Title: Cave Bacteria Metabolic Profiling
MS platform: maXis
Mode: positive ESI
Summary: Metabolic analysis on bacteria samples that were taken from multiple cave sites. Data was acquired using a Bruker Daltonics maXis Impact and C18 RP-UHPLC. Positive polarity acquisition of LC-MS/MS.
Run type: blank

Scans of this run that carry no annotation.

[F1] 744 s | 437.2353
top, >50% | 437.2361
mid, 5-20% | 345.2337,141.9590,205.0325,167.0355,245.0058,154.0436,250.9279,265.0936,315.7816,335.8434,161.9647,365.8272,190.8765,292.7931,339.8405,129.9708,269.1220,329.1776,396.0715,149.9496,141.9828

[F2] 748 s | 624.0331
top, >50% | 622.0289
mid, 5-20% | 540.0057
low, <5% | 477.9886,558.0162,393.9699,475.9916,624.0317,455.9871,415.9722

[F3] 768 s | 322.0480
top, >50% | 308.0329,278.0214,260.0116,290.0215
high, 20-50% | 322.0479,245.9956,248.0098
mid, 5-20% | 230.0000,227.9855,215.0342,186.0082,153.9823,183.0073,260.9983,309.0346,233.0437,201.0190,279.0237,230.9901,167.0124
low, <5% | 291.0238,197.9743

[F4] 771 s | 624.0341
top, >50% | 622.0291
mid, 5-20% | 540.0057,477.9885
low, <5% | 558.0156,475.9926,393.9719,455.9893,624.0323

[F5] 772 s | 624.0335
top, >50% | 622.0290
mid, 5-20% | 540.0052,477.9879
low, <5% | 558.0150,393.9673,455.9857,475.9899,624.0347,415.9721

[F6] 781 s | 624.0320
top, >50% | 622.0291
mid, 5-20% | 540.0051,477.9888
low, <5% | 558.0158,475.9937,393.9707,455.9866,413.9756,624.0331,415.9708

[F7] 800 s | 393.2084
top, >50% | 393.2087
high, 20-50% | 149.0234
mid, 5-20% | 329.1760,150.0299
low, <5% | 172.9548,206.0841,253.0958,334.4060,308.8159,353.9602,297.9821,161.8686,210.0380,95.0838,362.7957,189.0447,348.8627,133.0642,131.9476,168.9900,214.1254,235.1002

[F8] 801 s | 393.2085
top, >50% | 393.2085
high, 20-50% | 149.0229
mid, 5-20% | 353.0821,174.9763,252.1039,307.1346,259.9791,347.1899,208.9218,271.9295,300.0002,174.0886,148.9945,288.9861,322.2505,331.1173,391.3112,248.1209,189.0339,214.9174,265.0872,326.9815

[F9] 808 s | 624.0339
top, >50% | 622.0292
mid, 5-20% | 540.0056,477.9884
low, <5% | 558.0150,393.9691,624.0336,455.9865,475.9922,413.9749,415.9708,331.9530

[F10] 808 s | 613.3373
top, >50% | 613.3383
mid, 5-20% | 396.7326,587.3599,361.3888,448.9079,405.0307,218.9165,611.3162,234.1487,430.3660,311.1609,388.8026,574.0818,463.8080,315.0087,470.9373,140.1404,533.9953,437.6751,505.9315,218.0439,353.1755

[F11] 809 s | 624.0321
top, >50% | 622.0291
mid, 5-20% | 540.0051,477.9894
low, <5% | 393.9696,558.0165,475.9930,413.9748,455.9867,624.0331

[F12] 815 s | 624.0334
top, >50% | 622.0291
mid, 5-20% | 540.0049,477.9884
low, <5% | 558.0169,393.9708,475.9913,455.9865,624.0329,331.9516,413.9763,541.0101,415.9723

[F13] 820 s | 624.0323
top, >50% | 622.0277
mid, 5-20% | 540.0057,477.9883
low, <5% | 558.0157,475.9919,393.9709,331.9515,455.9857,624.0320,541.0065,413.9758,415.9702

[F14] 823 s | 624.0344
top, >50% | 622.0294
mid, 5-20% | 540.0051,477.9874
low, <5% | 558.0165,475.9919,624.0304,541.0048,393.9720,455.9879,331.9552

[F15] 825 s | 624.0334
top, >50% | 622.0294
mid, 5-20% | 540.0063,477.9890,558.0164
low, <5% | 455.9856,393.9707,475.9962,331.9545,413.9773,624.0331,541.0099,415.9740

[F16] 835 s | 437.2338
top, >50% | 437.2342
mid, 5-20% | 97.9703,276.9557,363.0648,200.0340,141.9597,321.0028,357.8417,234.9768,170.0756,113.0562,115.9746,166.0428,230.0424,397.9570,143.0260,167.0099,339.8113,268.1138,199.7698,357.2290,79.8856

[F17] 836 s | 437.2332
top, >50% | 437.2376
mid, 5-20% | 97.9683,354.2259,418.3479,335.8945,365.8349,140.0016,347.1311,391.1735,155.0009,301.1788,394.3566,139.9028,232.9578,233.1308,258.1075,208.8815,222.1044,232.0486,375.4170,231.0829,172.0176

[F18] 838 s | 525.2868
top, >50% | 525.2872
mid, 5-20% | 172.0951,351.3288,128.9667,269.1156,339.2253,356.8084,431.9069,160.9696,370.9283,467.2907,297.1529,381.0536,130.0865,352.1005,151.9915,241.1012,202.0549,228.0448,339.0862,309.0921,323.1325

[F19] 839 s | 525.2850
top, >50% | 525.2870
mid, 5-20% | 172.0944,270.0229,364.0351,315.9427,415.1221,238.8931,396.4714,187.9941,189.0285,223.1099,266.9190,251.1769,267.1172,234.0727,355.9304,407.0295,137.9886,214.9554,188.0949,321.2166,336.9556

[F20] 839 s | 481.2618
top, >50% | 481.2612
mid, 5-20% | 172.0985,313.2047,202.8893,304.0802,292.1711,146.0971,171.1194,325.1510,198.9307,394.8345,255.1271,101.0597,103.0538,258.8650,343.0546,253.1339,302.0282,132.8855,213.1029,341.1685,374.0204

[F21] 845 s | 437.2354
top, >50% | 437.2360
mid, 5-20% | 207.0469,376.2146,361.8952,180.0558,285.1733,313.2154,337.0247,302.0901,282.2003,311.0345,354.0351,141.9629,360.8334,259.9662,379.0654,435.2248,140.9982,150.8979,182.9964,194.8999,219.0823

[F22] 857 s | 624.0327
top, >50% | 622.0287
mid, 5-20% | 540.0056,477.9877,558.0153
low, <5% | 475.9957,415.9729,624.0315,393.9694,289.9403,413.9769

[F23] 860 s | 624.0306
top, >50% | 622.0284
mid, 5-20% | 540.0053,558.0140
low, <5% | 477.9881,455.9875,393.9702,475.9932,624.0312,413.9767,331.9540

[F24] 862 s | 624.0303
top, >50% | 622.0289
mid, 5-20% | 540.0059
low, <5% | 477.9887,393.9684,475.9892,558.0168,624.0317,415.9728

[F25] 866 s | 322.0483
top, >50% | 308.0320,260.0110,278.0210,290.0217,322.0473
high, 20-50% | 245.9951,227.9844
mid, 5-20% | 248.0125,215.0338,230.0001,186.0062,201.0176,230.9831,291.0258,215.9832,183.0084,216.0204,167.0114,153.9795,279.0270,309.0328
low, <5% | 231.0219

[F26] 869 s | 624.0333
top, >50% | 622.0278
mid, 5-20% | 540.0043,477.9871,393.9698
low, <5% | 558.0152,455.9849,475.9953,413.9747,331.9530,624.0325,541.0073,351.9589

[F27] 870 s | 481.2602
top, >50% | 481.2614
mid, 5-20% | 213.0420,254.1132,309.1796,409.9624,450.6998,447.0821,151.9842,426.6628,223.0773,327.1830,337.1892,184.8855,220.9921,307.2149,380.7821,461.4242,158.0824,124.9531,256.0742,435.2003,172.0972

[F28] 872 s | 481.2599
top, >50% | 481.2627
mid, 5-20% | 341.2127,254.0971,175.1105,140.0676,184.8877,309.3124,340.1194,233.1128,172.0944,187.2046,195.0778,167.0614,271.1348,245.0061,263.1975,164.8974,212.1144,267.0945,365.2005,438.1579,268.9495

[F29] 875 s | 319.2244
top, >50% | 278.0215,260.0104,308.0321,290.0220
high, 20-50% | 245.9941
mid, 5-20% | 230.0007,248.0100,186.0071,215.0331,227.9820,153.9794,201.0198
low, <5% | 216.0186,167.0132,127.0145,152.9980,200.9702,230.9839,196.0396,107.0860,215.9831,108.0191

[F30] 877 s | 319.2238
top, >50% | 308.0322,278.0212,260.0107,290.0219
high, 20-50% | 248.0116
mid, 5-20% | 227.9850,215.0337,245.9944,229.9999,186.0064,201.0176,183.0066,215.9820,230.9850,260.9988,167.0118,153.9827
low, <5% | 233.0444,197.9738,231.0278,152.9986,216.0158

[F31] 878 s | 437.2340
top, >50% | 437.2339
mid, 5-20% | 186.8864,419.3854,171.0310,100.9658,309.1305,158.0999,107.0859,108.0942,221.0274,157.1241,219.8116,175.0037,214.9816,294.1621,318.6885,396.1390,383.2568,185.0149,156.0297,203.0227,269.1156

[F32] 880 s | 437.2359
top, >50% | 437.2345
mid, 5-20% | 357.1825,373.1788,59.0537,145.0179,174.9973,137.1027,351.6866,176.0033,199.0120,267.1366,401.3308,334.1446,169.0145,229.7802,214.9029,223.0921,262.8653,301.0858,160.9898,199.0625,212.1001

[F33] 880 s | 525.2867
top, >50% | 525.2870
mid, 5-20% | 522.5937,48.0738,172.0923,226.2533,241.9168,297.1289,95.0935,387.7921,154.0965,255.0096,145.1041,199.0933,240.0714,302.1396,367.9939,158.0724,253.1814,157.0220,186.1290,478.8862,505.2880

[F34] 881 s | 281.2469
top, >50% | 149.0231
mid, 5-20% | 150.0253,61.8855,137.1037,181.0870,102.0634,130.9996,105.0327,173.8816,173.0935,194.1682,118.8501,116.9873,148.0305,53.0536,121.0250,223.8796,138.9008,151.1399,133.0850,265.2524,142.9758

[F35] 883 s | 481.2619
top, >50% | 481.2629
mid, 5-20% | 342.2047,315.1888,217.1995,158.0924,356.3018,226.0697,226.1517,193.1529,479.3322,299.1918,419.2513,137.1283,437.7044,479.2617,149.9838,263.1974,395.3957,459.7375,358.1427,323.1791,343.1652

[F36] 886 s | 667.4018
top, >50% | 667.3990
high, 20-50% | 622.0218
mid, 5-20% | 219.1745,487.2503,287.1103,343.2211,373.9782,293.1404,529.3525,344.8021,603.5071,665.5835,471.2136,337.1017,407.2141,254.0995,612.0585,342.2673,389.3360,171.1116,526.2928,623.8832

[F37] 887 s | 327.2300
top, >50% | 327.2293
mid, 5-20% | 202.8667,215.8910,128.1036,192.8962,297.2319,158.9885,115.9628,201.0222,95.0820,162.1370,238.8820,111.1180,228.9976,325.2229,150.1397,167.0794,233.1902,124.0881,168.8647,125.0977,257.2654

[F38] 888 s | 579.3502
top, >50% | 579.3484
high, 20-50% | 327.2263
mid, 5-20% | 301.1401,343.2288,459.4862,172.0074,404.4152,545.5875,206.9613,173.0988,275.1032,158.0925,347.2537,417.2473,365.1347,221.1458,441.3134,215.1830,419.2433,520.4086,183.0665,373.2791

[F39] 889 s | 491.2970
top, >50% | 491.2943
mid, 5-20% | 351.2482,489.3973,373.2254,226.0682,333.2770,111.1160,447.1707,285.9631,127.0775,276.1593,149.1306,273.1844,172.0960,308.2368,216.9682,374.2322,447.4145,135.0668,227.0975,237.1730,333.2480

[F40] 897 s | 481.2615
top, >50% | 481.2614
high, 20-50% | 343.2201
mid, 5-20% | 462.4331,172.0961,254.1060,198.0739,451.6544,172.9891,191.1471,193.1918,255.1115,295.1725,138.0915,143.1116,207.1388
low, <5% | 398.2268,479.2372,113.0605,195.0695,198.9869,279.1569,281.0798

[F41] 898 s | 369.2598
top, >50% | 369.2612
mid, 5-20% | 367.2778,357.9775,156.1356,306.2821,107.9641,166.1711,90.9697,101.0578,164.9230,149.1355,144.9894,198.1019,289.1249,311.3226,155.1075,200.0061,142.9739,149.9790,177.0098,263.2363,168.0031

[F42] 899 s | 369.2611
top, >50% | 369.2613
mid, 5-20% | 122.1164,179.0385,135.1015,153.0177,159.1164,109.1052,186.1156,108.0860,147.1178,117.8554,156.8328,200.2029,189.0040,292.0423,154.9639,255.0702,128.9532,184.8858,172.1743,163.1480,143.9786

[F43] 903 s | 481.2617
top, >50% | 481.2633
mid, 5-20% | 158.9610,172.0976,184.8875,166.0917,432.3605,286.9084,397.3311,345.0090,479.2564,347.1316,206.1272,359.2460,254.0933,113.1282,197.1154,343.2145,441.2926,339.2844,350.2234,242.2850,201.1293

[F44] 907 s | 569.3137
top, >50% | 569.3112
high, 20-50% | 226.9492
mid, 5-20% | 567.2912,91.0550,141.1706,567.5153,567.4782,241.1598,420.3181,184.8819,254.1070,254.9429,435.2664,158.9623,313.0080,313.0572,404.3109,322.9074,172.0984,434.8684,183.1067,385.2736

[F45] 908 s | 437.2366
top, >50% | 437.2362
high, 20-50% | 149.0248
mid, 5-20% | 252.8728,95.0838,184.8847,211.9930,152.1582,163.0004,269.9576,109.0989,202.9827,279.1101,171.0336,435.2831,202.1114,271.0659,300.0760,135.1198,217.1525,285.0358,151.1447,172.0955

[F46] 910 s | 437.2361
top, >50% | 437.2353
mid, 5-20% | 184.8922,252.8752,317.2497,149.0271,285.0629,191.1113,140.9913,167.0377,203.1840,267.1530,302.9341,257.9960,314.1769,421.3502,185.1136,203.0706,176.9778,241.8674,184.9730,170.9895,202.0154

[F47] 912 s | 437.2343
top, >50% | 437.2361
high, 20-50% | 313.1664
mid, 5-20% | 199.0292,149.0223,184.8867,315.1624,176.9848,86.0628,170.9913,185.0065,332.1747,431.9637,107.0881,271.1610,281.7466,185.8879,377.3687,331.1750,134.9929,141.9998,193.1641,270.2485

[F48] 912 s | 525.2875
top, >50% | 525.2861
mid, 5-20% | 184.8895,225.0173,523.6112,480.9942,373.9860,121.1015,185.8852,226.1070,249.7331,485.3811,219.0726,233.0977,479.4304,282.2607,523.4649,252.8780,522.5930,305.1663,421.3746,212.0886,218.1175

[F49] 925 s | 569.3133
top, >50% | 569.3128
high, 20-50% | 283.2566
mid, 5-20% | 123.1156,224.1621,219.0636,268.8222,260.8003,139.0811,506.6963,100.0789,218.9165,258.1043,518.7453,333.9301,567.3149,333.1859,153.1651,115.9618,151.1154,297.9414,398.7743,171.1116

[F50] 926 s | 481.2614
top, >50% | 481.2627
mid, 5-20% | 184.8874,256.0043,100.9898,172.1220,107.9744,424.1906,246.8265,441.2841,233.8965
low, <5% | 243.0095,319.9781,253.8968,479.2530,190.9217,464.9391,218.0616,242.8422,118.0821,221.8706,158.0824,278.8513

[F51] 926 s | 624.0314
top, >50% | 622.0290
mid, 5-20% | 540.0054,477.9880,558.0142
low, <5% | 475.9933,331.9527,455.9879,415.9737,413.9732,291.9397,393.9711,624.0333

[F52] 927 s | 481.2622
top, >50% | 481.2625
mid, 5-20% | 470.8944,212.0539,253.9507,175.9005,196.0034,225.2022,252.0189,378.9574,415.7462,184.9810,158.0825,231.0989,314.7232,353.9495,287.0733,313.0434,330.9367,156.8876,296.7659,339.1559,179.9866

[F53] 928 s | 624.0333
top, >50% | 622.0286
mid, 5-20% | 540.0067,477.9889
low, <5% | 558.0170,455.9870,415.9736,475.9938,393.9712,541.0070

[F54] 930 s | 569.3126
top, >50% | 569.3112
mid, 5-20% | 551.2339,131.0838,383.2337,393.7848,430.7994,424.1129,199.0263,207.0757,231.0929,511.7790,162.9961,230.0485,376.1071,377.7936,372.8413,259.1115,284.9454,314.7831,153.9387,446.6872,210.9062

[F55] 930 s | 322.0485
top, >50% | 308.0320,278.0209,260.0114,290.0210
high, 20-50% | 322.0476,245.9962
mid, 5-20% | 248.0116,227.9842,215.0340,229.9999,309.0347,261.0015,215.9831,186.0067,153.9800,183.0081,201.0175
low, <5% | 216.0185,230.9829,233.0434,291.0252,167.0149

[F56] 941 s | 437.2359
top, >50% | 437.2341
high, 20-50% | 232.9312
mid, 5-20% | 289.3173,215.9883,206.8983,271.1543,294.8854,371.8170,361.2918,156.8054,284.8547,350.7740,188.9274,330.1885,151.0177,216.9476,389.8617,378.8489,94.0381,214.9962,226.0770,333.7450

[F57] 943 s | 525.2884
top, >50% | 525.2876
mid, 5-20% | 342.9255,427.9609,451.1637,450.3281,393.0194,193.1666,358.8311,393.1259,441.1333,133.9301,440.1169,309.0185,318.9830,365.1318,393.2323,165.0657,304.9854,204.0176,377.8782,468.2319,479.8521

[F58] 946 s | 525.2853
top, >50% | 525.2865
mid, 5-20% | 158.9282,261.0506,331.2132,374.8933,187.0005,281.1460,426.2520,438.7235,489.7789,274.8210,118.0625,494.4660,509.8780,374.8048,333.8501,292.8271,331.7758,247.9017,309.1443,406.2796,477.2604

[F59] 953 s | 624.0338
top, >50% | 622.0291
mid, 5-20% | 540.0043,477.9889
low, <5% | 393.9700,558.0154,475.9927,624.0332,455.9855,415.9711,413.9770

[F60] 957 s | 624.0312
top, >50% | 622.0284
mid, 5-20% | 540.0055,558.0139
low, <5% | 477.9896,455.9868,393.9705,624.0331,475.9943,413.9756

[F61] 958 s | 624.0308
top, >50% | 622.0284
mid, 5-20% | 540.0048
low, <5% | 558.0168,477.9882,393.9687,475.9926,415.9738,413.9786,455.9877

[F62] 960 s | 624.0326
top, >50% | 622.0289
mid, 5-20% | 540.0052
low, <5% | 477.9866,455.9855,475.9924,558.0158,624.0343,393.9688,413.9759,415.9726

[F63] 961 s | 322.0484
top, >50% | 308.0323,260.0113,290.0214,278.0216,322.0470
high, 20-50% | 245.9950
mid, 5-20% | 227.9853,230.0006,248.0092,215.0331,186.0067,309.0316,183.0061,201.0172,230.9830,233.0460,216.0178,152.9971,279.0261
low, <5% | 153.9796,291.0239,215.9842
